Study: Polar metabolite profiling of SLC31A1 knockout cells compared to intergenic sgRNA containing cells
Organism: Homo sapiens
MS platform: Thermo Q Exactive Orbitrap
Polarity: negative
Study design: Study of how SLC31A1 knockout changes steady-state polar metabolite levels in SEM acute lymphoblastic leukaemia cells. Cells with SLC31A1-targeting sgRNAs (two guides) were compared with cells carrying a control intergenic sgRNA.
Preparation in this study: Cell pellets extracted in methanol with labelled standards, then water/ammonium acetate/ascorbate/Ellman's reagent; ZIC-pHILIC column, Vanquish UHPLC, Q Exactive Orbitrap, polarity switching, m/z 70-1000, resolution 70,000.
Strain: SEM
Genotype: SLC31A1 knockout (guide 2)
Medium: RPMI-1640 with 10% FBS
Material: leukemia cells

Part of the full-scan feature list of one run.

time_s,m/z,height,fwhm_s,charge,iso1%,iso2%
603,503.054,1.8e7,13,1,19,8
603,304.061,4.5e6,13,1,11,5
603,506.058,2.7e6,13,1,15,8
605,171.006,1.3e7,10,1,4,-
606,75.009,6.8e6,10,1,2,-
606,363.034,2.9e6,8,1,13,3
607,426.022,3.4e6,13,1,12,-
611,123.999,5.4e6,109,-,-,-
611,135.030,1.6e6,14,-,-,-
612,164.057,3.9e6,15,1,5,-
618,94.981,1.0e7,8,-,-,-
618,606.075,3.1e6,13,1,21,7
620,147.030,2.2e7,24,1,6,1
620,117.019,8.9e6,9,1,5,1
621,277.943,2.2e7,17,1,7,9
621,217.035,2.8e6,13,1,10,-
628,209.030,5.4e6,15,1,7,2
628,383.047,2.7e6,14,1,15,4
629,191.020,1.9e7,17,1,7,36
629,129.019,1.4e7,17,-,-,-
629,409.043,6.7e6,12,1,16,4
629,87.009,5.7e6,12,1,3,-
629,391.033,3.6e6,10,1,12,3
629,427.054,3.4e6,12,1,14,5
629,401.058,3.2e6,13,1,16,3
629,408.047,1.7e6,10,-,-,-
630,419.068,1.6e6,13,1,14,4
632,75.009,7.4e6,5,-,-,-
632,111.009,3.2e6,16,-,-,-
632,105.019,1.9e6,7,-,-,-
634,94.981,1.1e7,15,-,-,-
634,101.024,4.0e6,13,1,5,-
635,145.014,7.4e6,12,1,5,1
635,407.028,6.3e6,13,1,14,-
635,425.038,5.6e6,13,1,13,-
635,424.042,1.5e6,13,-,-,-
636,163.025,1.8e7,13,1,6,1
636,406.031,1.5e6,13,-,-,-
637,207.015,1.7e7,12,1,8,2
637,423.022,7.4e6,9,1,14,-
637,415.037,2.1e6,9,1,16,-
637,422.026,1.9e6,9,-,-,-
639,75.009,1.1e7,10,1,2,1
644,105.019,1.5e7,5,-,-,-
644,103.004,1.9e6,9,1,4,-
646,245.971,9.8e6,10,1,8,4
647,395.028,3.2e6,16,1,17,4
647,377.017,2.6e6,16,1,18,4
650,94.981,1.1e7,42,-,-,-
651,355.016,1.8e6,15,1,11,4
653,363.001,7.1e7,12,1,12,3
653,105.019,6.6e7,21,1,3,1
653,362.005,1.8e7,12,-,-,-
653,177.004,1.2e7,19,1,6,1
653,168.991,3.1e6,10,-,-,-
653,396.972,2.9e6,13,1,12,13
654,247.027,1.7e6,10,-,-,-
654,219.032,1.5e6,13,1,9,-
654,291.016,1.5e6,14,1,13,-
655,133.014,5.5e7,10,1,4,1
655,319.012,1.1e7,9,1,10,3
655,115.004,5.0e6,10,1,5,-
655,318.015,3.1e6,9,-,-,-
655,365.053,1.8e6,9,1,13,-
656,179.056,1.6e7,12,1,7,1
660,505.988,1.3e7,13,1,11,3
660,527.956,3.6e6,14,1,25,15
660,263.475,1.6e6,13,-,-,-
661,170.994,1.5e6,10,1,7,-
665,106.996,2.8e6,76,-,-,-
665,247.046,2.0e6,10,1,10,-
668,75.009,3.0e6,16,1,3,-
669,217.035,1.6e6,13,1,10,-
670,393.012,2.2e7,19,1,13,3
670,133.014,3.4e6,13,-,-,-
671,392.016,5.5e6,19,-,-,-
671,565.049,1.9e6,13,1,19,-
673,135.030,9.1e7,16,1,0,1
673,207.015,2.1e7,16,1,7,2
675,423.023,6.5e7,13,1,14,4
675,422.026,1.6e7,13,-,-,-
675,136.033,4.3e6,15,-,-,-
686,132.030,1.2e7,10,1,4,1
686,175.036,1.0e7,10,1,5,1
687,163.025,3.5e6,30,-,-,-
687,75.009,2.0e6,5,-,-,-
689,303.083,1.5e6,10,1,13,-
690,128.035,1.5e6,85,-,-,-
691,155.993,2.1e6,17,-,-,-
691,75.009,1.8e6,9,1,4,-
696,261.948,9.4e6,19,1,7,9
698,335.006,1.7e6,11,1,7,-
699,118.999,1.4e7,11,1,3,1
701,149.009,5.5e6,11,1,5,-
703,335.043,2.0e6,16,1,12,-
704,245.030,2.3e7,11,1,10,2
704,201.004,5.2e6,12,1,7,2
712,106.996,4.0e6,41,-,-,-
713,94.981,9.3e6,20,-,-,-
713,313.004,6.1e6,11,1,7,4
